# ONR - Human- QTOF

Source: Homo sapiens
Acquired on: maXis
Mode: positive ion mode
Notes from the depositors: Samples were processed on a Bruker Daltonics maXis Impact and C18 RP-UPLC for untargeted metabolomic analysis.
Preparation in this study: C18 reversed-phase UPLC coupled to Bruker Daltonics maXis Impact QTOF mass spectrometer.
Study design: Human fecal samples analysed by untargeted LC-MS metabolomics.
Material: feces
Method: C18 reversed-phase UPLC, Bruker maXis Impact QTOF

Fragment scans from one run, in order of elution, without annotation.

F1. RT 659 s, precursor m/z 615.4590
peak_mz I
217.1012 6
301.1426 14
303.1559 5
307.1876 16
315.1539 8
317.1722 100
318.1763 21
329.2079 8
613.4391 20
615.4598 65

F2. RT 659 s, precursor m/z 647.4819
peak_mz I
123.0409 2
333.1661 9
334.1717 2
361.1988 5
361.2344 2
363.2141 18
364.2169 5
644.4578 4
645.4695 100
647.4794 29

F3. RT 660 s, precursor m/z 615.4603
peak_mz I
193.0824 5
301.1398 19
307.1877 20
317.1717 100
318.1760 22
329.2054 17
331.1916 7
333.2050 5
613.4430 18
615.4601 40

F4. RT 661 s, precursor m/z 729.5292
peak_mz I
123.0413 9
233.1171 7
235.1318 7
417.2264 29
445.2607 16
446.2629 7
573.4512 6
685.4337 12
727.5154 34
729.5281 100

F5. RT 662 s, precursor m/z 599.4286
peak_mz I
211.0920 3
315.1557 100
316.1597 25
317.1701 17
319.1882 13
321.2391 4
347.2178 26
348.2267 3
445.3676 6
599.4282 67

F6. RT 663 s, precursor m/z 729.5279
peak_mz I
123.0412 10
261.1466 12
417.2256 29
445.2579 31
447.2701 11
449.2818 10
685.4345 13
726.5019 10
727.5092 46
729.5230 100

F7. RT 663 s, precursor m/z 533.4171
peak_mz I
123.0391 8
249.1462 100
250.1445 10
263.1620 32
282.2769 34
299.3073 9
318.7907 14
325.8122 7
531.3911 31
533.4164 58

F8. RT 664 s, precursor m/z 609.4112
peak_mz I
221.1125 5
282.2763 6
310.3132 6
327.1920 10
329.2068 24
606.4294 7
606.5141 38
607.4186 9
607.4585 18
609.4106 100

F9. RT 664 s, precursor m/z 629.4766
peak_mz I
315.1552 10
317.1716 100
318.1758 23
345.2039 12
347.2185 31
348.2256 6
373.2324 4
627.4624 20
627.5254 5
629.4732 55

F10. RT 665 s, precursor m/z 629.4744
peak_mz I
315.1544 8
317.1713 100
318.1754 21
319.1789 3
343.1872 4
345.2020 13
346.2055 3
347.2199 16
627.4577 11
629.4749 41

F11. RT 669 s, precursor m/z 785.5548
peak_mz I
123.0389 4
487.3234 3
499.2689 5
501.2804 34
502.2831 13
503.2924 5
782.1821 3
782.5431 4
783.5381 36
785.5565 100

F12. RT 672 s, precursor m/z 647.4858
peak_mz I
347.2164 3
359.2187 6
360.2232 8
361.1975 8
361.2348 11
362.2395 5
363.2139 11
644.4922 15
645.4691 89
647.4826 100

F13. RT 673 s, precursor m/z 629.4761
peak_mz I
315.1569 6
316.1574 2
317.1723 100
318.1763 19
319.1787 1
345.2041 5
347.2183 6
348.2223 2
627.4565 7
629.4746 42

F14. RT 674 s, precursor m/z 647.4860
peak_mz I
197.0803 2
360.2217 3
361.2038 6
361.2349 17
362.2372 6
363.2136 5
644.4606 5
644.4887 6
645.4722 29
647.4862 100

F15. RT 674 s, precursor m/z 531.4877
peak_mz I
123.0401 4
137.0578 7
197.0813 4
235.1246 2
249.1438 4
267.1208 3
381.8063 2
529.3586 5
529.4219 9
531.4853 100

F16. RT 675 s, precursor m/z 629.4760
peak_mz I
233.1144 1
315.1548 2
317.1725 100
318.1754 21
319.1785 2
345.2041 3
347.2198 4
627.4631 2
629.4749 36

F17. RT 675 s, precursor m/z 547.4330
peak_mz I
217.1180 1
263.1613 100
264.1641 17
265.1682 2
298.3488 2
545.4117 6
545.4927 1
547.4335 26

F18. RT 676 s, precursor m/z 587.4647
peak_mz I
195.0977 4
261.1450 14
275.1621 100
276.1624 12
301.1771 4
311.1476 4
333.2058 5
585.4037 4
585.4524 14
587.4634 45

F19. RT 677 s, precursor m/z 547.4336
peak_mz I
217.1203 3
263.1613 100
264.1654 15
265.1707 1
298.3491 1
545.3976 2
547.4323 22

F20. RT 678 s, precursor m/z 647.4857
peak_mz I
123.0394 2
317.1737 1
333.2027 2
360.2246 2
361.2360 6
363.2138 6
608.4186 3
644.4591 5
645.4771 14
647.4867 100

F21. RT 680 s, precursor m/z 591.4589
peak_mz I
197.0785 2
275.1591 2
305.1691 3
333.2009 10
588.4311 3
588.4951 2
588.5518 2
589.3306 4
589.4367 20
591.4590 100

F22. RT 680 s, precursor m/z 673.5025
peak_mz I
333.1664 16
361.1994 7
385.2342 10
386.2389 13
389.2310 22
390.2348 6
670.5049 11
671.4869 18
671.5292 12
673.5034 100

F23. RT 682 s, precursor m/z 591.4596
peak_mz I
197.0763 2
253.1068 2
279.1595 3
305.1757 2
333.2019 9
334.2061 3
588.4416 4
588.5500 3
589.4374 16
591.4598 100

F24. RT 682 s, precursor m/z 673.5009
peak_mz I
333.1649 19
363.2119 10
385.2360 14
386.2391 12
387.2487 8
389.2284 23
390.2302 7
670.5106 11
671.4901 26
673.5007 100

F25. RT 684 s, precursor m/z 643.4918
peak_mz I
181.0812 8
317.1719 100
318.1740 12
331.1877 9
333.2064 10
359.2198 38
360.2262 11
361.2354 12
641.4702 19
643.4851 52

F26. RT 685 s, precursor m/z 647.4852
peak_mz I
123.0413 2
317.1706 7
318.1760 6
333.2047 3
361.2350 3
363.2131 5
644.4575 3
644.4952 3
645.4822 9
647.4860 100

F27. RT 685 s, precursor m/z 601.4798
peak_mz I
123.0424 6
261.1458 100
262.1484 19
317.2050 4
319.1895 14
347.2189 33
348.2232 10
599.3887 5
599.4604 10
601.4792 54

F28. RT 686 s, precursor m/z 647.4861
peak_mz I
265.1038 2
317.1700 4
318.1729 3
333.2025 4
361.1966 1
361.2366 3
363.2120 7
644.4875 4
645.4754 14
647.4858 100

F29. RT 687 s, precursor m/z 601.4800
peak_mz I
261.1458 88
262.1441 13
265.1393 4
275.1634 5
319.1861 15
347.2180 100
348.2199 7
599.4681 4
599.5334 5
601.4800 59

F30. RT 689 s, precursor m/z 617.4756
peak_mz I
305.1713 76
331.1885 26
333.2032 53
347.2179 25
393.9713 22
477.9906 30
540.0085 93
558.0150 34
615.4645 47
617.4739 100

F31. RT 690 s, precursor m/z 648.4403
peak_mz I
123.0448 4
209.0778 4
307.1866 7
319.1779 3
333.2015 5
361.2347 7
363.2141 5
645.4996 17
646.4985 14
648.4417 100

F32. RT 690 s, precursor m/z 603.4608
peak_mz I
181.0825 8
261.1447 100
262.1466 23
275.1638 12
289.1766 25
319.1861 29
347.2209 63
348.2245 21
601.4761 70
603.4603 31

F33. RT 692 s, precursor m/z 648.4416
peak_mz I
307.1908 6
311.1482 2
317.1742 3
361.2351 5
363.2091 2
409.2641 2
588.4678 2
645.4731 13
646.5007 8
648.4420 100

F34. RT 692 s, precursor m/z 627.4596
peak_mz I
315.1562 100
316.1598 19
317.1721 19
345.1998 19
347.2209 25
473.3966 8
624.0430 10
625.3915 10
625.4812 9
627.4592 71

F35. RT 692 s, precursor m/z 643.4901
peak_mz I
317.1735 100
318.1768 31
347.2180 11
357.2055 30
359.2236 16
361.2381 18
380.2397 11
447.2900 13
641.4794 22
643.4885 83

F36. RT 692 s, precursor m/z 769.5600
peak_mz I
123.0407 6
363.2040 5
483.2711 6
484.2688 7
485.2864 70
486.2929 32
487.2960 6
701.5143 5
767.5461 17
769.5609 100

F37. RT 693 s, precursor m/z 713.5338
peak_mz I
399.2105 9
401.2310 100
402.2331 22
403.2390 10
431.2777 24
433.2910 25
709.7405 10
709.9928 12
711.5198 24
713.5332 86

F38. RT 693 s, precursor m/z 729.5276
peak_mz I
123.0421 7
417.2260 22
418.2275 12
445.2519 9
447.2731 18
685.4389 18
686.4362 9
726.5374 9
727.5231 26
729.5264 100

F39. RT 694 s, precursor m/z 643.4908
peak_mz I
123.0407 38
317.1740 100
329.2124 83
347.2182 31
357.2058 36
361.2321 38
467.3099 28
641.4210 30
641.4724 61
643.4922 73

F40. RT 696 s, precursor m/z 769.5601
peak_mz I
123.0429 5
211.0961 4
483.2540 5
485.2878 80
486.2939 27
487.3046 9
701.5145 6
767.3874 5
767.5438 19
769.5558 100

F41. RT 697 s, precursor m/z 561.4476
peak_mz I
123.0404 9
209.1154 7
237.1158 7
249.1459 30
263.1611 100
264.1647 19
265.1700 6
559.4304 17
559.5151 34
561.4488 36

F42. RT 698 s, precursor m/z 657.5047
peak_mz I
315.1558 11
317.1713 100
318.1751 20
347.2207 12
361.2317 8
371.2172 6
373.2338 14
374.2339 5
655.4913 11
657.5058 64

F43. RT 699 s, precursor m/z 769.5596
peak_mz I
226.9504 9
253.1021 7
483.2760 12
485.2891 100
486.2872 23
766.5001 10
767.4056 8
767.5468 23
767.9182 7
769.5593 78

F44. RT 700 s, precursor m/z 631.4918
peak_mz I
181.0816 1
317.1698 1
319.1882 3
345.2044 4
345.2381 2
347.2190 100
348.2219 22
349.2226 3
629.4771 8
631.4907 33

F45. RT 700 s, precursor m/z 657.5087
peak_mz I
209.0792 4
317.1717 100
318.1775 21
347.2190 12
361.2339 5
373.2318 7
374.2335 5
655.4241 4
655.4924 10
657.5043 44

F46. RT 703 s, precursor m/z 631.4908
peak_mz I
319.1859 3
345.2010 4
347.2191 100
348.2234 19
349.2258 2
629.4741 4
629.5571 1
631.4905 30

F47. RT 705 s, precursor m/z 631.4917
peak_mz I
129.9875 1
317.1723 1
319.1851 2
345.2030 5
345.2350 2
347.2191 100
348.2216 23
349.2249 3
629.4755 5
631.4903 26

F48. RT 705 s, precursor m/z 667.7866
peak_mz I
195.0992 3
357.2040 6
359.2151 8
383.2218 7
385.2335 5
665.4609 5
665.5748 4
665.9492 6
666.2018 9
667.7908 100

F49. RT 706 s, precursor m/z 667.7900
peak_mz I
181.0820 5
209.0794 4
267.1168 4
357.2029 3
359.2179 8
383.2194 5
385.2320 4
387.2491 4
665.4696 3
667.7882 100

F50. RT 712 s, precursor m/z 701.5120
peak_mz I
123.0415 7
329.1516 7
389.2235 8
415.2828 11
417.2599 11
419.2509 31
420.2546 10
698.5346 16
699.5394 27
701.5127 100

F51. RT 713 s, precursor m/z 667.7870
peak_mz I
123.0407 3
221.1182 1
311.2910 4
312.2962 2
315.1569 2
359.2157 2
385.2386 2
665.4717 2
666.1940 2
667.7867 100

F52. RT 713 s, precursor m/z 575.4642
peak_mz I
195.1393 2
209.0767 2
217.1015 2
263.1609 100
264.1662 14
265.1713 3
573.4150 3
573.4680 2
573.5065 2
575.4634 38

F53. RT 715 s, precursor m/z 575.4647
peak_mz I
175.0326 1
217.1157 1
263.1616 100
264.1640 14
265.1673 2
295.1529 1
572.4364 1
573.3123 1
573.4380 2
575.4647 28

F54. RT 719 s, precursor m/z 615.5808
peak_mz I
195.0995 4
216.9228 4
321.2377 4
333.2020 22
334.2087 7
559.5143 4
613.3204 7
613.4778 7
613.5538 8
615.5791 100

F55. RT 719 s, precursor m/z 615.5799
peak_mz I
137.0565 5
217.1006 5
287.1639 7
323.2598 5
333.2041 37
334.2061 4
559.5219 8
613.4776 6
613.5546 4
615.5789 100

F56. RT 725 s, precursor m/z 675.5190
peak_mz I
181.0823 9
317.1687 6
330.1642 6
361.2354 20
362.2366 5
363.2120 8
672.5267 14
673.5162 31
673.6013 7
675.5180 100

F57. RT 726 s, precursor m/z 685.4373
peak_mz I
123.0407 5
307.1558 3
373.2354 3
403.2466 12
429.2631 4
431.2782 5
559.5174 6
683.4319 5
683.5267 5
685.4361 100

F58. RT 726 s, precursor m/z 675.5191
peak_mz I
123.0421 5
231.0690 5
317.1702 7
361.2372 18
389.2318 6
672.5203 14
673.4171 5
673.5013 21
673.5334 22
675.5148 100

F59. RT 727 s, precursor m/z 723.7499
peak_mz I
251.0827 4
251.1212 4
385.1944 6
421.2303 5
685.4351 100
686.4399 28
687.4362 4
721.4879 12
721.5434 4
723.7552 76

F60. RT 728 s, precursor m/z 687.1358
peak_mz I
177.0895 2
216.9198 2
373.2385 4
401.2291 2
403.2496 7
431.2785 5
559.5142 3
684.4584 3
685.4370 77
687.1342 100

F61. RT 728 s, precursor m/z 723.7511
peak_mz I
158.9606 5
197.0787 6
237.1113 6
329.1660 5
495.2612 5
685.4333 100
686.4396 28
687.4556 5
721.4945 15
723.7479 70

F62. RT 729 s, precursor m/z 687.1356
peak_mz I
123.0409 3
329.1667 2
373.2363 4
403.2437 6
404.2502 2
431.2812 4
432.2907 3
685.4363 60
685.5322 6
687.1359 100

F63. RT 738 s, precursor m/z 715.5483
peak_mz I
161.0202 6
197.0789 11
403.2396 7
429.2646 8
431.2780 100
432.2808 30
712.5825 13
713.3589 7
713.5344 21
715.5482 75

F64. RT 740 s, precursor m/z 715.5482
peak_mz I
173.1541 8
181.0832 6
401.2286 6
403.2434 13
429.2617 13
431.2770 100
432.2814 31
433.2849 10
713.5332 28
715.5503 87

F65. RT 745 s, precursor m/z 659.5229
peak_mz I
132.9876 6
221.0833 7
345.2019 10
345.2404 10
347.2199 100
348.2263 27
373.2329 6
375.2515 6
657.5181 12
659.5234 36

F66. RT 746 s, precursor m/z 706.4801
peak_mz I
123.0421 3
197.0775 3
226.9509 2
367.1671 3
703.4368 2
703.5532 8
704.5429 4
706.4839 100

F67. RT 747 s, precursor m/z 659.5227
peak_mz I
123.0414 8
319.1910 4
329.1588 4
345.2000 8
345.2455 8
347.2193 100
348.2239 24
657.5053 12
657.5518 6
659.5219 27

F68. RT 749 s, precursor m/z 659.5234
peak_mz I
209.0782 5
226.9514 4
319.1892 4
345.2061 6
345.2384 5
347.2194 100
348.2233 19
657.5053 10
657.5720 5
659.5237 26

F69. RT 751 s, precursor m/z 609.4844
peak_mz I
123.0414 14
197.0755 6
249.1115 5
283.2627 12
327.2273 100
328.2310 21
606.4163 7
606.4839 7
607.3867 5
609.4818 50

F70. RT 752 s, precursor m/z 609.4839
peak_mz I
209.0778 4
217.1042 3
247.0361 3
283.2587 6
327.2271 100
328.2303 21
329.2310 3
339.1383 3
607.3787 3
609.4854 35

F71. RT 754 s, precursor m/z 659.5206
peak_mz I
123.0418 2
137.0569 4
197.0781 3
319.1989 3
347.2185 100
348.2238 23
349.2223 2
657.5020 10
657.5586 4
659.5193 31

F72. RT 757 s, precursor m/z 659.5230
peak_mz I
163.0744 4
177.0886 4
195.0993 4
319.1921 4
345.2038 5
347.2199 100
348.2234 33
349.2272 4
657.5099 7
659.5201 38

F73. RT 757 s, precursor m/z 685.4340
peak_mz I
90.9785 8
137.0566 8
226.9496 7
317.1747 9
375.2509 11
403.2428 14
683.3536 7
683.4510 8
683.6279 8
685.4370 100

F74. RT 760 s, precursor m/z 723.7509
peak_mz I
123.0407 4
132.9876 5
385.2356 4
411.2458 4
685.4371 29
686.4366 12
706.4807 6
721.4303 4
721.4816 5
723.7481 100

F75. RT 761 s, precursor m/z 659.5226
peak_mz I
123.0406 3
179.1052 3
191.0277 3
226.9527 3
251.1258 4
267.1165 3
347.2192 100
348.2258 16
657.5173 4
659.5240 33

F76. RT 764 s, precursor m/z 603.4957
peak_mz I
123.0420 6
181.0837 7
197.0778 7
209.0801 3
263.1614 100
264.1663 18
457.2438 3
600.5326 3
601.3848 5
603.4959 28

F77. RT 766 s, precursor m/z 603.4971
peak_mz I
179.0644 4
181.0798 4
217.1143 5
263.1609 100
264.1636 15
295.1503 3
325.1593 3
601.2859 4
601.5109 4
603.4918 35

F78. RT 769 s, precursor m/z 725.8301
peak_mz I
216.9265 4
237.1075 7
685.4384 30
686.4337 14
706.1415 5
723.4993 67
723.7498 100
724.0016 90
724.2530 48
725.8306 83

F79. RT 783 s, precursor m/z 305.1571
peak_mz I
91.0550 4
167.9973 4
303.1385 18
305.1558 100

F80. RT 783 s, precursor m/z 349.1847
peak_mz I
123.0420 9
213.0185 4
291.1613 6
347.1654 10
347.2146 4
349.1837 100

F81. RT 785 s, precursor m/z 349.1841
peak_mz I
179.0654 4
235.0943 9
237.1075 5
293.1373 4
347.1692 16
349.1836 100

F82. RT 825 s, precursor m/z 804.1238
peak_mz I
181.0807 5
183.0988 100
184.1028 11
644.0156 14
